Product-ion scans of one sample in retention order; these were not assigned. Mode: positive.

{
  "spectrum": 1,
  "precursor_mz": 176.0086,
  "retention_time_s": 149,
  "mz": [95.008,86.003,104.013,86.992,146.005,116.006,95.995,76.997,105.011,108.995,116.998,137.002,109.990,102.953,107.988,96.994,86.072,87.996,106.999,81.997],
  "intensity": [999,396,288,149,133,119,89,78,52,43,40,35,33,31,30,26,24,24,22,22]
}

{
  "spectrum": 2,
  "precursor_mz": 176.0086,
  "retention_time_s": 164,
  "mz": [95.009,86.002,116.006,104.013,76.997,86.989,125.011,77.988,107.000,116.131,97.006,85.917,118.949,146.008,96.010,137.002,99.005,73.987,110.986,94.909,105.012,129.011,118.994,138.975,72.991],
  "intensity": [999,584,463,429,173,168,124,96,75,65,54,52,50,49,47,46,44,44,41,38,37,35,33,28,25]
}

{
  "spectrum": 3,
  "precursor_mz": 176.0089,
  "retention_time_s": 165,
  "mz": [95.009,86.004,116.007,104.014,146.008,107.000,77.000,86.994,107.997,125.011,106.980,108.014,96.002,97.998,70.054,79.024,78.015,117.998,103.993,120.003],
  "intensity": [999,565,263,180,163,112,103,76,49,48,42,42,36,33,32,27,26,25,25,23]
}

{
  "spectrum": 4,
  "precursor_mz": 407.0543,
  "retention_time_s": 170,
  "mz": [407.053,389.047,349.045,317.024,305.023,301.998,361.048,287.012,357.017,303.007,299.012,288.012,333.017,329.021,291.009,289.996,276.019,275.003,345.019,277.029,304.009,333.053,319.031,348.039,347.033,346.023,371.031,313.997],
  "intensity": [999,658,398,386,359,310,297,254,239,208,206,194,193,188,188,180,163,158,158,113,106,98,97,95,93,91,88,87]
}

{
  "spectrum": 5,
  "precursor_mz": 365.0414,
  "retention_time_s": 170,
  "mz": [347.031,319.038,276.020,365.046,289.029,286.007,275.006,231.016,260.012,304.017,317.995,330.997,279.055,259.012,305.025,275.790,293.010,317.000,290.048,258.000,230.008,83.052,284.996,303.980,155.052,319.367,176.144,290.011],
  "intensity": [999,775,539,421,261,244,168,143,133,133,129,128,124,118,117,114,111,99,99,97,97,95,94,93,91,86,80,80]
}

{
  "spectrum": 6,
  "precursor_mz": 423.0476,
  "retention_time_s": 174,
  "mz": [331.037,298.004,315.041,329.025,343.042,300.014,316.016,297.035,332.043,286.002,301.996,285.033,259.014,349.050,333.038,299.010,423.052,301.025,328.011,315.004,271.016,341.031,318.026,263.011,377.038,292.011,345.022,330.031],
  "intensity": [999,768,426,315,314,282,256,252,249,228,207,191,189,160,148,147,142,126,122,120,115,111,110,104,104,89,89,89]
}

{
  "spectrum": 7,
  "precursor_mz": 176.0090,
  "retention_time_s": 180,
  "mz": [95.009,104.014,86.004,86.992,116.005,95.999,77.988,116.999,125.012,78.994,107.000,85.907,86.055,76.995,87.994,87.901,107.994,79.011,97.008,118.003],
  "intensity": [999,194,162,144,128,119,67,52,50,42,40,33,29,28,28,28,26,25,24,22]
}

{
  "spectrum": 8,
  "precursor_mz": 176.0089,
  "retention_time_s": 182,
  "mz": [95.010,86.004,104.016,116.007,86.995,125.011,146.005,105.013,76.994,86.976,109.987,79.023,95.999,103.925,100.997,95.116,102.951,118.951,77.984,129.867,136.960,86.922],
  "intensity": [999,814,613,270,192,154,146,61,59,46,46,44,40,31,29,28,28,28,25,24,24,23]
}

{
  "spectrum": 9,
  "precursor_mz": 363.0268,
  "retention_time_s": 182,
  "mz": [363.024,273.996,292.014,291.009,319.004,345.020,329.994,304.987,246.007,302.004,263.011,317.986,234.008,262.018,214.062,320.992,347.999,229.017,334.984,232.035,320.013,239.040,305.054,286.011,225.021,336.001,177.026,356.033],
  "intensity": [999,361,326,285,249,240,181,160,147,146,138,137,117,105,103,101,97,86,77,75,73,72,71,68,66,66,65,60]
}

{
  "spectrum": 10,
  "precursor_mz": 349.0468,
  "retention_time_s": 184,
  "mz": [349.050,260.031,288.022,303.013,305.025,317.026,287.009,262.024,290.006,232.042,318.032,179.047,178.208,199.012,261.020,231.997,299.022,157.941,177.979,167.043,233.030,99.026,170.983,317.957,242.063,306.025,262.997,249.030],
  "intensity": [999,449,413,360,294,215,188,169,118,116,109,106,105,104,98,97,91,86,86,78,76,72,72,72,72,69,67,66]
}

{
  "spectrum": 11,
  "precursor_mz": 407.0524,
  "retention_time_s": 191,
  "mz": [375.030,407.051,313.999,347.033,304.008,258.001,276.021,360.006,287.008,332.007,315.986,286.003,316.977,317.025,314.999,230.006,360.994,274.001,341.986,303.011,270.020,319.031,292.236,294.055,362.025,333.068,307.019,244.728],
  "intensity": [999,919,803,556,494,419,411,368,365,342,261,254,224,214,209,206,149,139,131,125,124,120,117,112,109,106,99,96]
}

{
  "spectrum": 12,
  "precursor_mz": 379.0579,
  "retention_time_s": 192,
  "mz": [379.058,347.030,319.036,275.009,260.021,247.014,333.044,304.008,315.009,302.003,361.044,362.044,288.983,346.026,231.017,276.014,288.012,315.983,271.014,330.998,306.006,262.002,219.017,293.058,280.029,330.938,243.994,282.155],
  "intensity": [999,445,417,376,372,342,297,296,280,279,274,255,242,219,212,202,201,200,199,195,193,190,170,163,141,141,139,137]
}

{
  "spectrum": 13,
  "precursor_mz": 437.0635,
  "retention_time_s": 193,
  "mz": [331.035,405.038,298.001,329.019,299.007,359.026,332.042,317.016,288.016,305.029,286.001,406.040,437.066,349.046,287.013,316.008,330.030,314.998,315.035,289.019,260.020,242.014,301.993,300.019,270.005,299.999,296.019,318.012],
  "intensity": [999,609,532,193,162,140,129,118,115,114,112,102,99,89,82,80,76,73,67,61,57,53,52,50,49,49,48,48]
}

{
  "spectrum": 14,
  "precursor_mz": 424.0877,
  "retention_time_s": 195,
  "mz": [424.086,329.018,406.073,361.049,303.010,301.021,299.016,331.025,304.012,328.012,300.022,275.011,288.021,316.990,389.046,301.990,276.017,379.086,315.005,317.026,313.997,290.025,284.022,346.033,327.011,407.082,356.010,364.056],
  "intensity": [999,538,396,267,197,189,181,179,161,147,129,127,126,116,102,98,95,95,88,87,86,85,84,84,83,82,75,72]
}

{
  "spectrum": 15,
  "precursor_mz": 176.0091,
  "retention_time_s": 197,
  "mz": [95.009,104.013,86.004,116.006,76.999,86.999,77.992,109.988,137.000,107.000,125.011,96.008,87.998,101.027,134.979,120.967,98.001,108.992,116.994,146.012,87.092,100.017,95.077],
  "intensity": [999,390,300,204,201,148,85,73,53,51,50,46,41,34,33,32,31,30,27,27,27,26,21]
}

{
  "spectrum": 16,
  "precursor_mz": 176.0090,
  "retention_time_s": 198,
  "mz": [95.010,86.003,104.013,116.006,76.997,146.006,96.000,125.011,86.989,137.001,85.935,94.988,102.953,110.986,96.996,88.000,77.985,106.999,117.008,99.003,136.956,105.030,97.999,146.096,114.944],
  "intensity": [999,550,391,341,176,172,138,125,87,85,78,76,67,56,54,53,52,50,47,46,44,39,37,31,23]
}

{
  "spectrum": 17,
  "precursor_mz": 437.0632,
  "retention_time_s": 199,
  "mz": [331.037,298.002,437.064,332.040,316.011,299.004,300.002,405.042,317.022,301.994,290.029,287.009,301.022,271.024,289.032,359.036,318.025,242.013,319.036,287.989],
  "intensity": [999,356,170,164,157,118,62,42,33,30,29,27,27,27,23,22,22,22,22,20]
}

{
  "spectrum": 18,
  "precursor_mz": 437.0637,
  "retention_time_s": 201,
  "mz": [331.037,298.003,316.012,437.062,287.008,299.005,300.001,317.020,332.040,288.018,289.018,303.008,318.017,351.039,333.028,276.021,305.022,290.975,278.016,301.031,242.012,169.101,246.008,215.033,391.054,250.070,223.066,274.048],
  "intensity": [999,652,182,169,152,140,137,112,102,80,74,62,60,56,54,52,46,46,45,40,37,37,29,28,27,26,24,24]
}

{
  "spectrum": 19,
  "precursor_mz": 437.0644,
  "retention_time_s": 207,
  "mz": [331.037,298.003,332.042,437.064,317.024,316.013,299.010,300.001,289.029,274.006,333.037,285.997,330.990,276.024,242.014,351.083,270.010,318.089,288.023,405.036,403.060,298.088,344.004,301.998,305.017,244.996,273.032,174.092],
  "intensity": [999,686,232,151,149,147,125,92,81,73,64,61,60,59,47,42,41,36,36,33,32,31,31,31,29,27,23,22]
}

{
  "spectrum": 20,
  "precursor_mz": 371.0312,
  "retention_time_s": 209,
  "mz": [371.032,300.018,299.009,271.014,328.011,272.025,301.020,302.016,312.024,243.018,288.018,221.064,340.009,273.011,244.033,257.032,301.247,283.012,339.012,190.959,265.051,315.043,343.033,369.015,246.995,270.010,150.060,284.010],
  "intensity": [999,957,890,611,275,171,154,121,114,105,105,87,82,80,76,68,67,66,66,65,64,62,59,57,56,53,53,51]
}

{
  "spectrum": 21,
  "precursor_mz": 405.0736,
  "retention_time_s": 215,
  "mz": [373.045,329.021,405.074,312.019,330.027,315.006,301.026,283.013,313.995,287.008,374.049,331.022,313.020,358.022,303.005,319.032,345.053,304.016,301.998,289.026,311.010,341.024,375.048,288.015,276.019,285.021,258.017,344.039],
  "intensity": [999,853,810,322,312,280,218,209,207,191,163,139,128,115,111,99,95,89,85,72,71,67,67,64,55,50,47,45]
}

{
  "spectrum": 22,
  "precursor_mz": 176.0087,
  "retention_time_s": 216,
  "mz": [95.009,86.004,104.013,125.009,116.007,76.997,146.005,110.024,96.011,105.012,129.010,98.986,167.031,116.996,86.981,106.999,108.011,77.989,109.986,116.967,137.002,106.073,95.102],
  "intensity": [999,377,276,177,175,94,87,69,58,51,48,46,44,40,37,37,36,36,32,28,27,25,21]
}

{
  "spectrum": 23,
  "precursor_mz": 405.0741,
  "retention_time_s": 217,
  "mz": [373.047,329.022,405.074,330.029,312.021,313.995,374.048,304.015,313.026,283.014,301.028,303.007,345.051,331.020,347.037,340.011,315.007,287.012,358.028,319.035,314.034,332.005,297.999,294.105,361.022,317.029,288.021,284.021],
  "intensity": [999,431,404,264,175,160,140,123,122,101,100,93,86,76,75,74,70,66,59,58,54,49,45,42,41,41,39,39]
}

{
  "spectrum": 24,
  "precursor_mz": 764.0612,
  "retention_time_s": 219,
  "mz": [578.044,579.043,578.542,410.033,579.542,411.031,451.010,329.021,373.050,403.020,386.004,580.042,379.011,432.999,357.017,395.013,388.023,341.020,404.025,343.036,401.027,359.016,421.001,453.006,396.002,372.005,394.017,330.022],
  "intensity": [999,789,631,631,380,313,189,187,173,170,157,146,118,99,98,95,83,73,69,66,62,53,53,50,50,47,44,44]
}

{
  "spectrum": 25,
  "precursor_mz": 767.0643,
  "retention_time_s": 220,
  "mz": [395.030,580.037,579.542,396.030,411.031,579.042,581.045,580.541,397.025,413.036,404.019,403.027,412.030,451.010,331.020,329.021,453.005,410.032,405.019,389.015,381.012,581.540,359.012,380.015,388.005,394.020,345.035,357.012],
  "intensity": [999,205,202,141,136,136,100,99,85,53,51,43,39,39,39,36,33,32,32,30,28,28,28,27,27,24,23,21]
}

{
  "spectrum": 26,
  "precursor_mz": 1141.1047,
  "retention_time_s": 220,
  "mz": [395.029,397.026,396.033,398.029,413.041],
  "intensity": [999,412,280,54,53]
}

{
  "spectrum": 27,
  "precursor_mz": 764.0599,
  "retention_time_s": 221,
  "mz": [578.044,410.035,579.039,578.546,411.030,451.009,579.542,329.019,395.005,386.995,357.017,580.051,373.047,394.014,386.002,372.009,358.004,433.005,380.010,343.036,330.019,434.989,389.018,401.035,453.005,403.020,328.024,370.021],
  "intensity": [999,677,440,366,339,305,262,192,157,143,138,125,108,105,91,90,87,78,77,75,69,69,64,63,63,62,56,54]
}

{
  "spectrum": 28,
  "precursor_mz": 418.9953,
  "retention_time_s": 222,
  "mz": [418.996,374.968,357.967,375.972,346.972,403.974,332.958,328.962,360.949,358.974,361.957,345.970,331.956,301.978,266.056,304.965,385.967,347.980,356.966,307.946,238.059,210.072,404.977,316.956,359.963,318.979,344.953,329.969],
  "intensity": [999,417,413,373,326,223,197,170,157,118,116,100,95,90,85,76,67,62,61,61,58,56,52,48,45,44,43,43]
}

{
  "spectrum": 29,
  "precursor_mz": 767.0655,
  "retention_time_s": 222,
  "mz": [395.029,396.031,397.029,413.045,436.050,394.947,491.259],
  "intensity": [999,220,114,38,28,28,20]
}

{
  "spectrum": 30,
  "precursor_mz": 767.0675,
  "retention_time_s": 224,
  "mz": [395.029,396.033,397.024,413.045,394.939,275.180,396.093,85.029,664.161,315.001,230.961,161.129],
  "intensity": [999,178,108,73,59,26,25,23,22,22,22,21]
}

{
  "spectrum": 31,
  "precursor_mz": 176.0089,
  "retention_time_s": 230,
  "mz": [95.008,116.006,104.014,86.004,76.997,146.006,87.001,95.986,85.982,98.994,94.928,85.951,105.013,136.998,125.011,74.975,97.994,104.946],
  "intensity": [999,440,439,341,219,213,130,81,77,76,73,65,64,60,57,53,46,45]
}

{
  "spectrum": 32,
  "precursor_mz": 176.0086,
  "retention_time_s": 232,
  "mz": [95.008,86.003,104.013,116.005,88.002,76.996,95.032,108.008,118.990,105.014,137.002,100.981,86.993,96.008,117.999,125.010,109.985,102.953,87.912,119.999],
  "intensity": [999,566,430,341,126,99,81,79,66,60,57,57,55,52,50,48,48,38,38,33]
}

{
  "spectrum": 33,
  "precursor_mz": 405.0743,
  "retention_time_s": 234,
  "mz": [373.046,328.013,358.022,299.010,374.050,342.997,343.041,300.020,330.007,301.009,283.016,344.042,272.020,329.014,360.017,271.015,287.007,359.022,327.002,285.023,243.013,284.025,199.015,285.999,312.007,344.004,256.995,311.010],
  "intensity": [999,355,231,178,140,132,70,70,58,57,57,57,55,51,50,48,45,42,37,37,33,31,30,28,24,23,23,22]
}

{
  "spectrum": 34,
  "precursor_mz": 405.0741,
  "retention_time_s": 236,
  "mz": [373.050,358.023,328.012,299.014,342.997,300.012,343.048,375.046,288.010,270.005,329.012,199.009,359.034,342.032,283.011,244.017,241.044,286.000,287.013,218.043,242.054,333.102,232.019,258.991,249.065,229.043,281.997,227.098],
  "intensity": [999,421,316,294,212,160,160,144,138,119,102,83,79,79,77,73,67,67,66,65,65,64,64,63,63,58,57,55]
}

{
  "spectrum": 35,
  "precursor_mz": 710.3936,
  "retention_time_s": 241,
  "mz": [233.101,167.069,355.211,71.049,234.105,127.039,97.029,139.074,215.089,197.079,141.128,128.039,356.213,443.269,168.076,267.158,145.048,475.219,398.152,453.360,328.058,444.257,183.074,85.065,286.136,81.065,215.066,183.019],
  "intensity": [999,840,193,187,184,182,181,112,110,104,79,69,65,57,46,45,42,41,33,33,32,32,32,31,31,31,30,29]
}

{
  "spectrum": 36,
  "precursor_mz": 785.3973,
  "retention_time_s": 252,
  "mz": [167.068,233.102,369.227,139.074,97.028,155.143,71.048,127.040,197.082,79.020,285.130,145.048,168.074,457.256,215.091,285.171,109.031,71.097,128.042,251.160,81.068,80.017,131.962,91.056,727.495,237.155],
  "intensity": [999,878,303,264,252,211,178,93,89,87,66,53,53,43,41,31,27,26,26,24,24,24,24,23,22,22]
}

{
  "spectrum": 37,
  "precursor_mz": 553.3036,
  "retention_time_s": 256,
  "mz": [79.021,369.223,155.142,156.150,127.038,285.134,95.085,457.287,141.128,197.080,131.075,274.046,391.029,99.044,355.205,71.086,458.258,80.992,85.102,211.096,215.089,369.382,111.033,168.062,370.232,364.196,370.327,300.159],
  "intensity": [999,513,414,148,114,110,108,104,102,60,52,51,50,46,46,46,46,43,42,42,41,41,40,38,34,33,33,31]
}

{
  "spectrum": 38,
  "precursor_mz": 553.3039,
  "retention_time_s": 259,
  "mz": [79.020,369.226,155.144,285.133,370.229,127.037,95.087,197.082,156.149,457.270,81.018,71.087,109.027,137.131,303.139,80.022,215.091,71.048,81.073,369.012,85.101,190.002,289.705,307.729,281.171,458.283],
  "intensity": [999,723,633,205,167,146,138,122,101,92,85,84,71,62,59,51,45,42,42,32,32,27,26,24,23,21]
}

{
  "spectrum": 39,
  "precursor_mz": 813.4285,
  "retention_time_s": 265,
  "mz": [247.117,85.065,181.085,184.073,167.070,233.103,383.244,97.030,127.037,79.022,155.144,485.321,471.291,109.029,248.124,86.068,197.080,141.135,432.260,153.089,87.107,397.245,369.224,630.263,86.095,202.030,256.080,480.795],
  "intensity": [999,548,379,352,161,137,122,121,112,93,77,71,68,58,56,42,41,35,35,34,34,33,32,31,30,30,29,29]
}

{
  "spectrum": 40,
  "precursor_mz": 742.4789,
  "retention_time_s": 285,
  "mz": [742.481,310.281,309.280,311.287,544.473,724.532,133.088,252.231,725.528,562.487,354.311,89.058,177.110,292.264,274.251,353.307,275.232,97.102,83.086,119.086,235.215,459.221,99.042,131.087,109.101,96.086,546.476,545.469],
  "intensity": [999,514,450,135,81,57,55,49,41,33,30,28,27,27,26,23,22,21,18,16,16,16,15,15,15,14,14,14]
}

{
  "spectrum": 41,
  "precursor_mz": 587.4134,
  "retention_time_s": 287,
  "mz": [309.280,587.417,310.288,107.086,111.115,247.242,212.183,163.142,109.100,71.050,463.347,81.028,323.168,83.084,135.115,95.085,306.342,436.198,127.077,259.163,308.068,323.141,571.487,87.045,542.213,431.235,381.140,233.083],
  "intensity": [999,484,161,99,68,61,60,59,55,55,53,52,51,45,41,39,39,37,36,35,33,33,32,30,30,30,30,29]
}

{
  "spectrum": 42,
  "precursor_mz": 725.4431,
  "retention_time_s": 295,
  "mz": [309.279,725.444,310.282,81.069,73.027,133.085,109.102,680.501],
  "intensity": [999,836,307,30,27,26,24,21]
}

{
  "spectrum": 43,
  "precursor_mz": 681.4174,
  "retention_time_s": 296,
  "mz": [681.418,309.278,310.284,95.086,635.398,165.055,89.060,109.099,596.977,311.280,73.026,155.032,491.375,636.425,337.276,472.295,149.100,205.106,269.281,179.070,435.320],
  "intensity": [999,135,25,12,10,8,8,7,7,7,6,6,6,6,6,6,6,6,5,5,5]
}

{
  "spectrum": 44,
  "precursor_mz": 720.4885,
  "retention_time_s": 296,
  "mz": [309.280,310.281,720.488,111.043,95.085,99.044,149.132,165.054,159.116,252.036,157.097,119.053,111.121,315.150,675.469,243.035],
  "intensity": [999,220,130,45,35,32,31,27,26,26,24,24,23,23,22,21]
}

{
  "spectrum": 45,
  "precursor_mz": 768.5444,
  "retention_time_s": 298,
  "mz": [309.277,165.054,166.058,310.281,73.028,156.091,207.178,191.146,81.068,353.126,89.063,83.088,310.252,413.048,137.094,123.115,409.092,303.050,496.115,183.113,298.084,203.186,465.774,395.316,597.411,541.165,79.053,95.087],
  "intensity": [999,340,332,329,289,178,170,163,140,139,133,130,127,122,120,112,112,111,110,105,105,104,104,101,101,98,97,97]
}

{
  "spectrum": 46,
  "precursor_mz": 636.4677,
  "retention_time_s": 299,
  "mz": [309.278,310.283,636.469,73.027,83.085,591.450],
  "intensity": [999,175,127,32,23,22]
}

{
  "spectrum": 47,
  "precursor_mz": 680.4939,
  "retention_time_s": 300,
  "mz": [309.279,310.278,680.492,111.118,109.107,115.090,157.013,311.256,93.065,367.249,540.497,99.043,311.292,133.083,293.212,163.114,206.058,499.289,81.070,443.369,129.090,198.039,627.365,648.486,215.066,234.117,339.334,635.482],
  "intensity": [999,219,178,47,44,41,40,38,37,35,34,34,34,33,31,30,30,29,29,27,26,26,25,25,25,25,25,25]
}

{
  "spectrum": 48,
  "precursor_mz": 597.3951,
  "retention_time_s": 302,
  "mz": [597.395,178.120,266.289,196.124,252.243,209.116],
  "intensity": [999,168,80,70,67,59]
}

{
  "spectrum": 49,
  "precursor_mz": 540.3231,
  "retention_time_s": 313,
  "mz": [540.324,222.032,224.046,334.158,262.066,223.036,288.074,225.035,335.160,428.197,336.155,236.040,278.096,400.207,279.097,81.069,107.085,264.071,83.050,111.081,137.131,139.114,211.032,251.053,226.044,168.019,119.083,344.142],
  "intensity": [999,795,439,386,76,64,62,48,47,47,46,44,44,37,34,32,31,30,29,27,27,26,26,24,24,24,24,22]
}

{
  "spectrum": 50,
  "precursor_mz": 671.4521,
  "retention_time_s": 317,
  "mz": [153.090,183.065,151.148,125.096,95.085,154.094,111.080,213.075,109.101,351.217,99.080,333.206,81.068,169.160,197.081,277.142,153.056,151.074,181.048,169.051],
  "intensity": [999,265,209,86,83,69,61,59,53,52,43,40,37,34,30,28,27,21,21,20]
}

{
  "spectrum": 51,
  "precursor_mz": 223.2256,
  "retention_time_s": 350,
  "mz": [150.136,107.088,91.054,149.129,206.204,153.958,93.069,95.087,121.101,108.087,103.055,115.988,92.058,185.953,120.090,120.061,124.994,106.073,134.109,155.965,172.956,110.959,206.104,126.922,168.982,124.933,154.927],
  "intensity": [999,391,310,304,298,284,260,214,211,177,168,153,139,136,130,116,113,106,98,89,88,88,86,84,81,78,55]
}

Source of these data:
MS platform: Maxis II HD Bruker q-TOF
Run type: standard
Material: 5-methoxy-2,2-dimethylpyrano[3,2-g]chromen-8-one
Dataset: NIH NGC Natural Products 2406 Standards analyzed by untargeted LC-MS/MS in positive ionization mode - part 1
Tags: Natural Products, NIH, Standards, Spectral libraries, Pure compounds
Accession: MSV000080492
